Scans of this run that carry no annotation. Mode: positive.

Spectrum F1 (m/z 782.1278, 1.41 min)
<mz_array>144.081 145.085 161.110 622.031 623.036</mz_array>
<intensity_array>100.0 19.2 15.2 14.2 4.3</intensity_array>

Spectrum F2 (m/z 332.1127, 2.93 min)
<mz_array>97.063 194.070 195.079 223.035 223.074 224.079 225.092 227.068 251.069 269.082</mz_array>
<intensity_array>5.6 6.3 12.6 5.7 100.0 18.6 10.1 15.8 7.2 20.2</intensity_array>

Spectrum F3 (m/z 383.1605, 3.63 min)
<mz_array>159.068 160.073 174.056 178.123 183.149 187.087 202.109 205.133 340.117 383.161</mz_array>
<intensity_array>100.0 13.6 19.2 13.5 28.1 45.1 46.3 34.3 80.5 32.0</intensity_array>

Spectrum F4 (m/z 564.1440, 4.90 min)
<mz_array>160.093 223.093 323.144 503.140 505.134 506.137 507.134 520.110 562.140 564.146</mz_array>
<intensity_array>4.8 4.4 5.0 5.8 51.9 18.2 10.7 5.4 16.7 100.0</intensity_array>

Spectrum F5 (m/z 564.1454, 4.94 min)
<mz_array>181.082 359.120 487.160 503.139 505.132 506.140 507.140 520.117 562.138 564.144</mz_array>
<intensity_array>5.5 3.5 3.8 5.1 53.8 12.3 4.1 8.0 10.7 100.0</intensity_array>

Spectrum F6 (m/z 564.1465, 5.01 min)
<mz_array>209.075 331.075 503.138 505.134 506.136 520.121 561.347 562.122 564.145</mz_array>
<intensity_array>7.2 4.9 11.2 71.4 18.3 19.7 6.4 11.6 100.0</intensity_array>

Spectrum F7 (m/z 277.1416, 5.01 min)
<mz_array>128.062 157.017 159.066 167.995 171.035 173.055 201.046 202.052 219.057 277.139</mz_array>
<intensity_array>5.4 5.0 5.6 7.2 6.4 5.8 100.0 5.1 52.9 5.1</intensity_array>

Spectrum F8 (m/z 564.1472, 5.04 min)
<mz_array>123.042 446.113 476.127 505.134 506.136 520.115 521.114 561.357 562.137 564.144</mz_array>
<intensity_array>5.9 5.9 8.9 46.8 9.6 19.3 9.9 5.2 18.2 100.0</intensity_array>

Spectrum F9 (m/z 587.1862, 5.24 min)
<mz_array>179.107 311.145 528.161 528.201 531.151 532.170 585.280 587.185</mz_array>
<intensity_array>5.4 3.9 4.4 4.8 4.9 4.4 5.8 100.0</intensity_array>

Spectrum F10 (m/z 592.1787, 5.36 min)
<mz_array>531.142 532.155 533.168 534.171 535.170 577.158 589.282 590.165 590.268 592.175</mz_array>
<intensity_array>12.3 3.5 30.2 10.0 3.3 5.2 4.4 36.9 3.9 100.0</intensity_array>

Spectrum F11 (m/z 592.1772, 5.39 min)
<mz_array>123.042 531.151 532.150 533.170 534.168 535.172 548.147 577.162 590.165 592.178</mz_array>
<intensity_array>2.9 2.7 3.1 34.0 12.4 2.3 1.9 3.3 13.7 100.0</intensity_array>

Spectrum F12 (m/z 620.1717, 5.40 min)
<mz_array>331.953 351.960 393.973 415.970 455.988 475.994 477.988 540.006 558.016 620.170</mz_array>
<intensity_array>13.7 14.2 14.6 12.1 18.6 30.2 46.7 100.0 30.5 13.0</intensity_array>

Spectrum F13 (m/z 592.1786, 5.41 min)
<mz_array>123.044 531.150 532.170 533.164 534.169 535.172 548.146 577.159 590.166 592.177</mz_array>
<intensity_array>2.6 8.7 3.3 38.0 16.8 4.8 4.3 4.0 12.9 100.0</intensity_array>

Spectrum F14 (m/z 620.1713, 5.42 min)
<mz_array>393.972 413.978 415.973 455.992 475.994 477.988 540.006 541.008 558.017 620.168</mz_array>
<intensity_array>23.5 16.4 13.1 21.8 20.7 35.1 100.0 12.1 31.2 15.0</intensity_array>

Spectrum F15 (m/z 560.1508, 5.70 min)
<mz_array>181.083 461.122 499.140 501.132 502.140 503.148 505.131 557.272 558.151 560.154</mz_array>
<intensity_array>8.2 5.9 7.4 34.1 21.0 7.1 16.2 7.3 6.4 100.0</intensity_array>

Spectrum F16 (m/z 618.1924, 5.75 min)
<mz_array>351.960 393.971 413.976 455.990 475.993 477.990 540.008 558.017 559.177 618.193</mz_array>
<intensity_array>15.0 20.6 14.2 18.9 22.6 32.6 90.2 31.9 24.5 100.0</intensity_array>

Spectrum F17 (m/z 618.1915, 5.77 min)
<mz_array>331.953 393.973 413.982 415.971 475.990 477.991 540.008 558.020 559.178 618.193</mz_array>
<intensity_array>14.6 16.3 14.7 13.7 15.6 47.7 100.0 23.9 19.1 92.3</intensity_array>

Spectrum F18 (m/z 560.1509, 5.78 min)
<mz_array>295.153 473.138 499.149 501.140 502.142 505.133 545.120 557.268 558.160 560.150</mz_array>
<intensity_array>5.2 5.8 4.5 25.7 13.9 6.3 4.2 7.6 12.4 100.0</intensity_array>

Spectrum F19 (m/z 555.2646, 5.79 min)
<mz_array>157.015 158.083 177.090 179.104 237.114 437.198 499.138 555.261</mz_array>
<intensity_array>6.4 4.3 4.9 4.6 8.1 4.9 5.3 100.0</intensity_array>

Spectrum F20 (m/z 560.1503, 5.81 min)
<mz_array>101.061 123.041 397.340 487.122 501.136 502.138 505.129 557.271 558.149 560.150</mz_array>
<intensity_array>4.3 4.0 3.8 8.4 31.8 12.2 9.7 4.1 6.0 100.0</intensity_array>

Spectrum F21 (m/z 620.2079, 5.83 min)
<mz_array>393.971 455.988 475.995 477.990 540.006 558.017 561.195 562.198 618.198 620.207</mz_array>
<intensity_array>9.6 11.9 13.2 16.3 49.0 16.3 20.6 7.4 17.8 100.0</intensity_array>

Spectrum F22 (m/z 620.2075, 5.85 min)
<mz_array>393.968 475.994 477.990 540.006 558.015 561.194 562.196 605.186 618.205 620.207</mz_array>
<intensity_array>5.4 4.7 9.0 17.5 6.2 25.7 10.9 4.2 8.2 100.0</intensity_array>

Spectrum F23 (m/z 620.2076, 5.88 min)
<mz_array>393.970 475.996 477.989 540.006 558.016 561.194 562.196 605.184 618.203 620.207</mz_array>
<intensity_array>4.0 6.2 6.6 20.9 5.7 23.5 9.4 5.2 10.4 100.0</intensity_array>

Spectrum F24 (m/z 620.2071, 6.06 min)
<mz_array>393.970 413.979 455.990 475.995 477.988 540.005 558.018 576.181 618.192 620.205</mz_array>
<intensity_array>24.7 16.4 22.3 17.4 41.4 100.0 35.4 15.9 25.4 40.3</intensity_array>

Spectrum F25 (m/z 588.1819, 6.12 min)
<mz_array>408.230 489.169 529.169 530.169 533.162 573.158 585.273 586.184 586.271 588.182</mz_array>
<intensity_array>4.2 6.5 20.5 6.1 4.7 8.7 8.4 8.3 4.3 100.0</intensity_array>

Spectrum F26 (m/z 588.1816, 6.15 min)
<mz_array>408.228 516.155 529.168 530.172 533.159 573.158 574.162 585.278 586.183 588.181</mz_array>
<intensity_array>2.1 2.9 18.3 6.1 3.3 4.6 2.3 2.7 10.1 100.0</intensity_array>

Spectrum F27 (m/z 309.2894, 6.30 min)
<mz_array>95.059 96.068 109.077 123.089 237.108 291.280 292.283 307.234 307.275 309.292</mz_array>
<intensity_array>4.5 10.8 11.3 5.3 3.1 100.0 30.8 3.0 14.2 5.3</intensity_array>

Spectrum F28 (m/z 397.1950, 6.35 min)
<mz_array>85.029 109.101 139.008 179.031 179.065 209.080 237.106 335.189 395.204 397.200</mz_array>
<intensity_array>12.0 10.6 6.6 5.8 6.5 10.5 12.4 6.3 7.3 100.0</intensity_array>

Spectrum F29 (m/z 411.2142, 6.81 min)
<mz_array>84.082 129.099 130.087 133.099 149.103 179.069 223.093 237.110 391.369 411.214</mz_array>
<intensity_array>9.5 5.2 15.8 6.4 5.2 5.5 4.8 5.7 6.1 100.0</intensity_array>

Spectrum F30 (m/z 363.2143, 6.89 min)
<mz_array>126.032 133.075 135.077 135.115 229.001 237.109 345.333 347.340 361.322 363.213</mz_array>
<intensity_array>5.1 5.6 5.9 5.6 4.8 5.5 9.1 6.0 11.0 100.0</intensity_array>

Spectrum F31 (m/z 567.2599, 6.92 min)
<mz_array>390.221 416.195 417.201 434.207 435.212 473.300 521.252 523.273 565.245 567.260</mz_array>
<intensity_array>4.9 28.8 17.3 19.0 5.9 5.0 8.4 7.1 100.0 87.7</intensity_array>

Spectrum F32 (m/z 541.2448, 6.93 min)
<mz_array>181.084 221.044 235.124 467.210 468.219 485.217 523.233 524.241 539.265 541.247</mz_array>
<intensity_array>5.8 8.4 6.2 15.9 9.5 8.4 23.1 12.0 48.2 100.0</intensity_array>

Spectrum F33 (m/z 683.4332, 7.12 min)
<mz_array>209.078 311.146 556.174 565.168 600.175 641.168 669.156 681.352 681.590 683.433</mz_array>
<intensity_array>2.1 2.0 1.9 2.7 2.2 3.7 2.3 2.2 2.6 100.0</intensity_array>

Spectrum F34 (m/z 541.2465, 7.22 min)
<mz_array>179.064 423.218 424.219 441.225 443.349 523.234 524.231 538.250 539.266 541.244</mz_array>
<intensity_array>14.0 100.0 28.2 28.0 12.1 36.4 11.4 11.4 19.6 62.5</intensity_array>

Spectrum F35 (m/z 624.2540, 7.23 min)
<mz_array>393.969 415.974 475.993 477.991 540.006 545.216 558.018 605.237 622.028</mz_array>
<intensity_array>2.3 2.2 2.5 5.2 10.1 2.5 2.4 2.7 100.0</intensity_array>

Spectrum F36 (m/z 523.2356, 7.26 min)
<mz_array>104.107 177.054 184.073 184.169 223.093 394.208 450.208 451.213 521.346 523.236</mz_array>
<intensity_array>3.4 3.4 15.7 3.2 2.5 2.5 7.8 2.7 100.0 29.5</intensity_array>

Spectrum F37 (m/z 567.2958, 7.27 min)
<mz_array>121.101 133.099 157.100 165.090 221.152 508.282 519.236 565.246 565.371 567.296</mz_array>
<intensity_array>3.1 3.8 3.2 5.1 4.5 5.0 3.7 32.7 65.9 100.0</intensity_array>

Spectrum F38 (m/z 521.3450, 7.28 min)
<mz_array>137.058 184.073 237.112 435.216 450.206 481.367 518.381 519.295 519.382 521.347</mz_array>
<intensity_array>2.7 9.2 2.7 2.5 10.3 2.7 5.3 2.9 2.3 100.0</intensity_array>

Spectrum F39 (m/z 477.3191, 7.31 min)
<mz_array>91.054 123.115 149.134 337.162 385.339 474.350 475.278 475.320 475.361 477.319</mz_array>
<intensity_array>2.2 2.4 2.4 3.5 2.2 5.4 2.5 2.7 2.1 100.0</intensity_array>

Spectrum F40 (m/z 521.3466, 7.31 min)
<mz_array>104.107 123.041 184.072 237.109 450.206 451.202 519.274 519.325 519.368 521.344</mz_array>
<intensity_array>3.3 2.1 6.2 2.1 6.5 2.6 2.3 2.4 2.3 100.0</intensity_array>

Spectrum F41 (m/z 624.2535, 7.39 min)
<mz_array>322.271 323.276 393.971 477.987 540.005 545.216 558.015 605.239 622.029 624.254</mz_array>
<intensity_array>37.7 8.1 2.7 4.2 12.0 4.5 3.9 6.2 100.0 2.7</intensity_array>

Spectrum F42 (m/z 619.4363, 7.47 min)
<mz_array>181.121 393.974 413.975 415.969 455.985 475.996 477.986 540.005 558.016 619.438</mz_array>
<intensity_array>9.0 8.9 10.8 7.0 7.9 13.6 21.7 52.5 21.0 100.0</intensity_array>

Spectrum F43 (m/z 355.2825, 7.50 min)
<mz_array>81.069 121.101 123.042 133.101 137.097 160.101 173.107 303.186 310.308 355.282</mz_array>
<intensity_array>10.4 7.0 11.4 10.3 10.6 12.4 6.9 9.9 9.2 100.0</intensity_array>

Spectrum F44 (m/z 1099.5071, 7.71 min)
<mz_array>549.250 550.250 551.265 552.269 553.249 554.250</mz_array>
<intensity_array>18.2 6.8 100.0 36.8 16.0 5.2</intensity_array>

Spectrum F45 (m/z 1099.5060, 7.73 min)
<mz_array>549.249 550.255 551.265 552.268 553.250 554.249</mz_array>
<intensity_array>14.6 6.6 100.0 36.3 15.9 5.1</intensity_array>

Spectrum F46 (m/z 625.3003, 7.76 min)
<mz_array>477.992 540.007 552.272 553.278 565.281 566.285 581.278 622.028 623.032 625.301</mz_array>
<intensity_array>4.7 13.4 12.9 6.0 10.7 6.7 7.7 100.0 21.8 49.9</intensity_array>

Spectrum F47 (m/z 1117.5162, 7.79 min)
<mz_array>551.266 552.267 567.260 568.264 569.266</mz_array>
<intensity_array>11.1 4.0 100.0 38.4 8.0</intensity_array>

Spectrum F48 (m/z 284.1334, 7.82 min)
<mz_array>190.099 196.099 203.107 204.114 216.098 217.105 218.131 230.095 240.126 252.126</mz_array>
<intensity_array>54.6 76.3 59.0 53.3 48.4 52.9 100.0 90.6 54.9 48.2</intensity_array>

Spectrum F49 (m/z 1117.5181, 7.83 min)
<mz_array>549.249 551.265 552.269 567.260 568.262 569.264</mz_array>
<intensity_array>2.8 20.1 7.2 100.0 38.4 8.0</intensity_array>

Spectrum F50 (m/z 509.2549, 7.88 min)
<mz_array>237.107 409.237 421.200 435.259 448.227 479.238 481.263 482.264 507.239 509.253</mz_array>
<intensity_array>3.1 7.9 7.7 4.9 7.6 4.9 10.2 3.3 100.0 83.0</intensity_array>

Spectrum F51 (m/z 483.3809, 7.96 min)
<mz_array>123.041 181.083 209.077 223.094 237.108 331.260 383.298 481.232 481.362 483.380</mz_array>
<intensity_array>3.4 2.9 2.7 2.6 6.0 6.6 2.3 2.5 11.5 100.0</intensity_array>

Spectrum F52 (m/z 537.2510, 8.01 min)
<mz_array>123.041 181.084 307.105 464.221 465.220 497.275 509.259 510.249 535.244 537.249</mz_array>
<intensity_array>3.1 2.8 2.8 8.7 3.8 5.4 8.8 3.6 8.5 100.0</intensity_array>

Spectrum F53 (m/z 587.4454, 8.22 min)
<mz_array>119.085 133.101 145.102 151.075 165.091 173.133 175.148 207.138 221.153 587.441</mz_array>
<intensity_array>21.3 27.1 26.1 22.0 40.1 20.9 38.5 27.1 75.4 100.0</intensity_array>

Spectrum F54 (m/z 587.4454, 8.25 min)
<mz_array>119.085 133.102 151.075 165.092 173.133 175.148 203.143 207.138 221.153 587.441</mz_array>
<intensity_array>31.9 36.7 29.1 48.6 29.3 41.9 39.9 38.9 90.8 100.0</intensity_array>

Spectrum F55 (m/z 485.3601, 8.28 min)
<mz_array>123.042 162.022 207.102 209.077 237.112 295.151 482.371 483.239 483.378 485.359</mz_array>
<intensity_array>11.8 9.6 6.4 13.5 12.1 10.3 14.1 10.3 100.0 75.8</intensity_array>

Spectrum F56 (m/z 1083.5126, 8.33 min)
<mz_array>535.270 536.273 537.282 538.286 551.263</mz_array>
<intensity_array>100.0 36.7 16.0 3.7 3.4</intensity_array>

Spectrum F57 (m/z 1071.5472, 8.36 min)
<mz_array>521.254 535.270 536.273 537.284 538.288 539.291</mz_array>
<intensity_array>2.6 100.0 36.7 60.7 21.2 3.9</intensity_array>

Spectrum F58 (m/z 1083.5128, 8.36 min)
<mz_array>535.270 536.273 537.285 538.289 549.252 551.264</mz_array>
<intensity_array>100.0 32.5 38.4 11.3 2.3 6.3</intensity_array>

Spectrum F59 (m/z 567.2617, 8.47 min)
<mz_array>265.251 489.264 523.272 533.256 534.260 535.270 539.264 550.253 565.279 567.264</mz_array>
<intensity_array>4.6 7.3 10.8 5.3 10.8 5.9 7.9 5.0 100.0 40.4</intensity_array>

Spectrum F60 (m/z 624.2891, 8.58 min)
<mz_array>540.006 545.255 546.258 547.265 573.250 574.253 605.276 606.279 622.029 624.289</mz_array>
<intensity_array>11.6 100.0 37.5 9.7 33.4 13.3 70.2 34.2 91.7 36.7</intensity_array>

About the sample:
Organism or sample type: Ceratotherium simum simum
MS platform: maXis
Preparation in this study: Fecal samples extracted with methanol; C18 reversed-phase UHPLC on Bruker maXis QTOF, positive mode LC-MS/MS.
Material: feces
Method: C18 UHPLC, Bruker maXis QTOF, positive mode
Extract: methanol
Data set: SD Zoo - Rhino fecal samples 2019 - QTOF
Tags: rhino, transition, fecal metabolome
MassIVE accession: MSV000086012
